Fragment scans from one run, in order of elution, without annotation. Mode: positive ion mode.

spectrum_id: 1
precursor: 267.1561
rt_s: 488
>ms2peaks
(267.1544 100)
(250.1878 14)
(249.1431 38)
(241.0032 17)
(231.1238 15)
(219.1809 19)
(205.1689 15)
(199.1042 10)
(187.1552 20)
(110.8585 27)

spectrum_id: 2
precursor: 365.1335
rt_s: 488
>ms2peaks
(365.1343 100)
(363.2093 10)
(349.1980 11)
(236.8752 16)
(236.1340 15)
(181.1183 13)

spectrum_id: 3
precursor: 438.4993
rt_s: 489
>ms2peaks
(438.5050 100)
(419.3514 17)
(401.3441 17)
(397.2334 16)
(258.2399 17)
(255.1927 17)
(214.0925 15)
(205.1831 19)
(153.1320 18)
(141.1289 17)

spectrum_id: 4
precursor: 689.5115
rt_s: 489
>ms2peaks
(689.5139 100)
(687.5057 24)
(687.4471 34)
(686.4454 24)
(685.5553 13)
(309.1887 11)
(269.2844 12)
(250.1878 13)
(195.1005 13)
(131.1026 13)

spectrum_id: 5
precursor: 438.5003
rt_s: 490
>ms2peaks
(438.5033 100)
(368.3091 14)
(293.1881 11)
(270.1708 13)
(212.1417 15)
(203.1741 12)
(195.0004 17)
(191.1788 11)
(189.8896 12)
(163.0720 13)

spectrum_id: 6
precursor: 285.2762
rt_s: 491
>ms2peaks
(285.2769 100)
(283.2087 15)
(281.9199 23)
(279.9005 16)
(265.2477 14)
(187.1691 14)
(181.1614 28)
(115.0749 17)
(103.0777 22)
(85.0988 27)

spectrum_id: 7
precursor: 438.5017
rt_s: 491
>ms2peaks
(438.5020 100)
(419.3438 10)
(268.2401 12)
(223.1676 9)
(217.2044 12)
(216.0671 10)
(203.1772 9)
(165.0874 15)
(150.0623 11)
(117.0875 11)

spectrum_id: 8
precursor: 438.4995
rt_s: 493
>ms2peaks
(438.5047 100)
(436.3972 27)
(285.2635 22)
(193.0134 17)
(191.1412 17)
(164.1063 22)
(163.1103 22)
(161.1224 17)
(97.0704 17)
(95.0851 24)

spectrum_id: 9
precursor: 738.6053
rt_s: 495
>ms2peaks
(738.6110 47)
(736.5026 13)
(723.5906 15)
(721.5834 33)
(505.4074 20)
(361.2973 17)
(290.2402 15)
(289.2387 36)
(146.1219 16)
(145.1213 100)

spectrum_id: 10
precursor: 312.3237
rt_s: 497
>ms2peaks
(312.3236 100)
(261.0313 8)
(243.0353 17)
(237.1140 21)
(212.1965 24)
(169.1158 12)

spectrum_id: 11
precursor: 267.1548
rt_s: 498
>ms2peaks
(267.1581 100)
(251.1241 15)
(249.1587 22)
(249.1210 21)
(247.1133 14)
(138.9301 25)
(126.0624 24)
(98.9788 21)
(98.0675 25)
(85.0987 24)

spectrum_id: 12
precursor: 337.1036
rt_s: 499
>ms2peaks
(337.1067 100)
(298.3218 9)
(221.0126 11)
(157.1204 13)
(151.0958 8)

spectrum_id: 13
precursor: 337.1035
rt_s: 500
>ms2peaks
(337.1035 100)
(321.3309 11)
(321.2965 16)
(298.3221 11)
(263.1306 11)
(230.0383 11)
(221.1194 10)
(201.1638 9)
(164.1088 12)
(101.0462 11)

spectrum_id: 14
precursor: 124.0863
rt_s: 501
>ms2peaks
(124.0866 100)
(83.0589 19)

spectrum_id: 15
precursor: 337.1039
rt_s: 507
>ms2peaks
(337.1041 100)
(335.2345 14)
(335.1826 9)
(321.3154 19)
(184.1649 11)
(151.0958 11)
(149.1292 8)
(139.1180 9)
(135.1164 9)
(100.0675 13)

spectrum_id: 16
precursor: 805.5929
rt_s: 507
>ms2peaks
(805.6031 100)
(803.5606 18)
(705.4960 16)
(638.1479 19)
(377.1982 14)
(257.1624 18)
(185.0740 13)
(184.0684 34)
(135.1210 15)
(117.0916 13)

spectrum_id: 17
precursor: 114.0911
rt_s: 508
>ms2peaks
(114.0905 100)
(96.0818 19)

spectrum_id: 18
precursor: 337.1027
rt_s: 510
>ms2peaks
(337.1043 100)
(228.1422 10)
(220.1993 8)
(195.1340 12)
(174.0199 9)
(114.0537 9)
(109.0979 9)
(97.1212 9)
(97.0997 7)
(87.0591 9)

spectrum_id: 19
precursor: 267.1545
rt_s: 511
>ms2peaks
(267.1572 100)
(265.1395 18)
(260.9482 14)
(249.2628 22)
(249.1451 18)
(244.8680 10)
(215.0612 12)
(194.0840 21)

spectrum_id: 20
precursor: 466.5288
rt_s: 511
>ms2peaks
(466.5326 100)
(451.3585 26)
(451.3161 25)
(377.9340 24)
(283.1718 34)
(235.1683 31)
(230.9999 28)
(225.0218 28)
(173.1621 25)
(163.1383 24)

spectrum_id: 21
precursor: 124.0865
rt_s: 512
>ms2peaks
(124.0881 100)
(108.0397 5)

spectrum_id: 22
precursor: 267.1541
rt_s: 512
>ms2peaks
(267.1560 100)
(265.1502 16)
(250.2162 17)
(226.2525 22)
(107.0834 25)

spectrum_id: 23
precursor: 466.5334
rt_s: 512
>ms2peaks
(466.5334 100)
(451.8575 26)
(450.3813 30)
(329.3590 31)
(179.1752 24)
(134.0976 27)
(113.1347 24)
(109.0751 26)
(103.0782 21)
(99.1315 25)

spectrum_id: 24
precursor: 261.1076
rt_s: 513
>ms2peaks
(261.1083 100)
(259.2874 11)
(245.1357 13)
(227.1626 12)
(165.0718 15)
(123.0796 15)

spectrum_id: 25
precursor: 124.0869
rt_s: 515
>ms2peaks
(124.0874 100)
(84.0476 11)

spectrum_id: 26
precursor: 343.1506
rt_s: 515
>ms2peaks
(341.3615 100)
(341.3221 20)
(326.2981 17)
(291.2039 22)
(240.2326 19)
(233.0415 17)
(215.8886 21)
(189.1141 22)
(176.0938 26)
(128.1124 19)

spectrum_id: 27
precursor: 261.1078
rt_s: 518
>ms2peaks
(261.1068 100)
(97.0603 27)
(86.8900 6)

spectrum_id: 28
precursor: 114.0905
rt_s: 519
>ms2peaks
(114.0911 100)

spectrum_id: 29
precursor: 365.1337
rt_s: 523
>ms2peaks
(365.1363 100)
(363.2003 14)
(349.1646 12)
(340.1768 10)
(219.9689 13)
(212.0634 14)
(177.0039 10)
(122.0588 10)
(111.1145 11)
(98.9842 17)

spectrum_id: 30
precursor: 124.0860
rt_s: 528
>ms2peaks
(124.0866 100)
(111.9581 7)

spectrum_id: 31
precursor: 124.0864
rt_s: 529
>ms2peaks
(124.0867 100)
(106.9659 1)

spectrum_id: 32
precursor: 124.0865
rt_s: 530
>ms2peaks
(124.0868 100)
(122.0234 4)

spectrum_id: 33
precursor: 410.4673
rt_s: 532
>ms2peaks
(410.4731 100)
(408.3928 33)
(407.1823 31)
(361.3559 18)
(337.1416 20)
(241.1363 20)
(240.1231 21)
(167.1870 22)
(139.0735 24)
(115.1069 27)

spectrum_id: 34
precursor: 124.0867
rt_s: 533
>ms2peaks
(124.0873 100)
(77.8876 3)

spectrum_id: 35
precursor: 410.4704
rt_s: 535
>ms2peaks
(410.4708 100)
(395.3387 15)
(394.2941 10)
(393.2806 12)
(355.1743 12)
(271.3212 13)
(240.8180 13)
(190.9051 13)
(185.1583 13)
(152.0326 15)

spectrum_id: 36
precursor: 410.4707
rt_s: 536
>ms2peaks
(410.4713 100)
(408.3559 12)
(379.2623 12)
(367.3271 9)
(366.8120 9)
(337.1785 9)
(267.1544 12)
(266.9364 14)
(187.1033 13)
(113.1239 10)

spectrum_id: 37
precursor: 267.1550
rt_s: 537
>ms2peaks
(265.1404 36)
(264.8810 27)
(249.2186 66)
(226.0954 100)
(213.1523 43)
(175.1119 27)
(173.1514 55)

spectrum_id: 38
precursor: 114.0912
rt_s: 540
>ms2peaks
(114.3732 6)
(114.0919 100)
(114.0764 28)

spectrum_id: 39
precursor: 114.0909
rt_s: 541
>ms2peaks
(114.0912 100)
(114.0285 22)
(113.0565 14)

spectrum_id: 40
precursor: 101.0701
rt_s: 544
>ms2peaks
(101.3566 9)
(101.0699 100)
(101.0521 24)

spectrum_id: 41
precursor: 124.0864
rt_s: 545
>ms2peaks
(124.0861 100)
(83.9634 4)

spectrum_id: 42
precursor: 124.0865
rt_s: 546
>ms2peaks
(124.1528 5)
(124.1156 9)
(124.0878 100)
(124.0710 15)
(124.0379 4)
(123.9470 4)
(123.0907 7)
(123.0551 4)

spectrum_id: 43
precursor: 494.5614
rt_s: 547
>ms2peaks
(494.5595 100)
(419.2205 16)
(375.4286 9)
(305.1606 8)
(267.1585 12)
(261.1022 9)
(225.0991 9)
(193.1248 9)
(158.9579 9)
(129.0922 10)

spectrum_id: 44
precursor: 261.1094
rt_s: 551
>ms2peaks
(261.1110 100)
(227.1632 24)
(174.0255 15)
(173.8154 11)

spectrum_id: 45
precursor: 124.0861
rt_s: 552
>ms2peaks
(124.1382 4)
(124.0871 100)
(124.0372 7)
(124.0096 7)
(123.0891 8)

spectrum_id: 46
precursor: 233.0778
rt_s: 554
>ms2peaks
(233.0799 100)
(191.8879 15)
(174.0101 23)
(169.0286 5)
(163.9053 17)
(101.0866 12)

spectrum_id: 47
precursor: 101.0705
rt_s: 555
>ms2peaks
(101.0720 100)

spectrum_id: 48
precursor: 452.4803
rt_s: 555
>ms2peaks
(452.4843 100)
(450.4262 8)
(437.3794 13)
(432.0729 10)
(352.3164 10)
(256.2589 11)
(228.2327 22)
(179.0580 8)
(168.0973 10)
(165.0925 7)

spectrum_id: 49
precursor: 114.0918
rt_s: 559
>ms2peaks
(114.1282 9)
(114.0897 100)

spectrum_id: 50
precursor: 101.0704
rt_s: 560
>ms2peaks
(101.0705 100)

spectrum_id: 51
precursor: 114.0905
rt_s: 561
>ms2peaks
(114.0908 100)
(97.0643 25)

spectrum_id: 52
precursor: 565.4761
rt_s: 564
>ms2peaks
(565.4758 100)
(563.3337 20)
(537.2905 21)
(345.2872 24)
(310.2947 22)
(283.2692 20)
(270.2466 18)
(265.1473 18)
(236.1345 17)
(141.0866 19)

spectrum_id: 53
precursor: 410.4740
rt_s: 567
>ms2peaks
(410.4739 100)
(376.9362 25)
(368.3672 12)
(358.2514 12)
(293.2126 13)
(257.0417 21)
(245.0864 12)
(196.0981 12)
(180.1498 19)
(140.0713 22)

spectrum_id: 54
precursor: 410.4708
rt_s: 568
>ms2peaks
(410.4704 100)
(390.1863 22)
(386.9344 25)
(374.7509 17)
(311.1851 21)
(279.9107 28)
(256.2600 17)
(173.1570 20)
(164.1523 22)
(103.0723 23)

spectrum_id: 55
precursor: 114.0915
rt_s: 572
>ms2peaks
(114.1155 12)
(114.0916 100)
(114.0602 22)
(113.0690 29)

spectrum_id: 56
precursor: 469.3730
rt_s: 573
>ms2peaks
(469.3790 100)
(466.5531 24)
(454.3105 29)
(451.3356 21)
(438.3863 17)
(287.1761 18)
(284.2844 24)
(242.2811 24)
(132.9925 25)
(111.1205 28)

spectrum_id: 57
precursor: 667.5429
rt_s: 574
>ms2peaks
(667.5463 100)
(485.3779 19)
(388.2970 17)
(325.2471 16)
(283.2498 18)
(252.1913 15)
(224.2420 16)
(199.2105 15)
(124.0977 15)
(103.0738 15)

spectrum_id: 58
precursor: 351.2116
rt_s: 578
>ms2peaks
(349.2919 43)
(349.2029 100)
(333.2032 77)
(293.2366 21)
(283.1387 43)
(279.2216 57)
(222.8675 60)
(187.0631 68)
(173.1519 51)
(162.9122 53)

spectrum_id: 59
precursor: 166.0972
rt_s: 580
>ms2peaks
(166.0976 100)
(126.0541 20)
(125.0722 16)
(124.0852 21)
(121.0800 25)

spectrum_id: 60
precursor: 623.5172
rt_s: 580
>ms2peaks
(623.5243 100)
(621.7570 5)
(611.3677 5)
(604.6158 5)
(369.3972 5)
(287.0905 5)
(195.9230 6)
(130.1723 5)
(121.0275 6)
(117.0944 7)

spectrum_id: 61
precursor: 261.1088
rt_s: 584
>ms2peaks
(261.1104 100)
(227.1635 14)
(225.1539 15)
(225.1120 15)
(167.1283 21)
(137.0988 13)
(127.1205 20)

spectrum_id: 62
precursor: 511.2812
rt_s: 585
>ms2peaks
(509.5963 19)
(509.5475 34)
(508.5404 24)
(490.8058 17)
(467.5028 17)
(339.2090 16)
(310.3114 20)
(257.2689 19)
(254.2496 18)
(142.9388 100)

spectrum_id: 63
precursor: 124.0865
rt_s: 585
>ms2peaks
(124.1251 7)
(124.0861 100)
(124.0363 10)
(123.8878 13)
(123.0887 20)

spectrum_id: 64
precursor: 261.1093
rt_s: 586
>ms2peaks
(261.1103 100)
(259.1696 18)
(259.1407 14)
(257.2049 13)
(227.1543 24)
(220.1290 13)
(205.1610 24)
(204.0614 15)
(199.1273 13)
(189.1226 20)

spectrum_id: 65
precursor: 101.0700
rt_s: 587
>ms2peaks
(101.0944 30)
(101.0709 100)

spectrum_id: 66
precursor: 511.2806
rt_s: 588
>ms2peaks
(511.2791 58)
(509.5473 28)
(508.5443 51)
(434.2661 28)
(311.2274 21)
(283.1789 23)
(216.0849 26)
(175.0754 25)
(161.1428 26)
(142.9395 100)

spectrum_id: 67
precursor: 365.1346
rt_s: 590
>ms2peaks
(365.1362 100)
(363.2099 7)
(348.1834 7)
(347.3193 8)
(328.2003 7)
(282.2812 8)
(221.1137 9)
(151.0986 8)
(105.0714 8)
(80.9473 8)

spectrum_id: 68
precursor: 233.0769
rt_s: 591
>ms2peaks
(233.0769 100)
(226.8869 17)
(214.2501 19)
(197.1199 23)
(190.9088 19)
(189.1469 26)
(187.9600 19)

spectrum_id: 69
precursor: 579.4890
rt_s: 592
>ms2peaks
(579.4938 100)
(577.2294 8)
(409.2225 7)
(334.3693 5)
(283.1584 5)
(266.1436 7)
(255.2280 5)
(166.9194 6)
(164.9195 14)
(115.0706 6)

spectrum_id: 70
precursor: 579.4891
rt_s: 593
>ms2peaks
(579.4937 100)
(535.6663 6)
(337.1112 6)
(256.2597 6)
(210.9205 8)
(182.9348 6)
(164.9184 17)
(115.1005 6)
(111.1082 6)
(89.0475 7)

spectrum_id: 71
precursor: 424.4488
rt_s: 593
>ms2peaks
(424.4481 100)
(422.4378 13)
(407.2989 12)
(338.3429 12)
(320.1504 14)
(256.2119 12)
(207.2108 12)
(205.1205 15)
(200.2007 20)
(117.0939 15)

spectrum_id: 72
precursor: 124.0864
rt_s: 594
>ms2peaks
(124.0866 100)
(123.9850 4)
(123.9632 7)
(123.0908 23)

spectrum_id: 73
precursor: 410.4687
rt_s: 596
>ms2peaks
(410.4687 100)
(387.2128 9)
(355.1936 16)
(282.1912 12)
(216.9201 28)
(176.1390 25)
(115.1157 19)

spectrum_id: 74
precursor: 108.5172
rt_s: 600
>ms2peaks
(101.9491 46)
(100.0116 61)
(98.9631 48)
(98.0118 100)
(97.0095 61)
(96.0078 55)
(90.9500 45)
(90.9367 37)
(86.9979 70)
(79.0184 58)

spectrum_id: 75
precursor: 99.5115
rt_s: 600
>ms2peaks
(98.0065 34)
(97.0227 33)
(97.0090 27)
(92.9475 21)
(88.0216 31)
(88.0020 100)

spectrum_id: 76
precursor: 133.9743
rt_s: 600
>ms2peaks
(133.9749 100)
(122.9649 18)
(117.9640 32)
(115.9639 69)
(114.9530 19)

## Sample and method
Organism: Homo sapiens
MS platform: maXis
Sample: method: reverse phase C18, positive ESI, Maxis Impact II; material: skin swab, chest; clinical group: healthy; time: Week 12
Project: Lululemon clothes study
MassIVE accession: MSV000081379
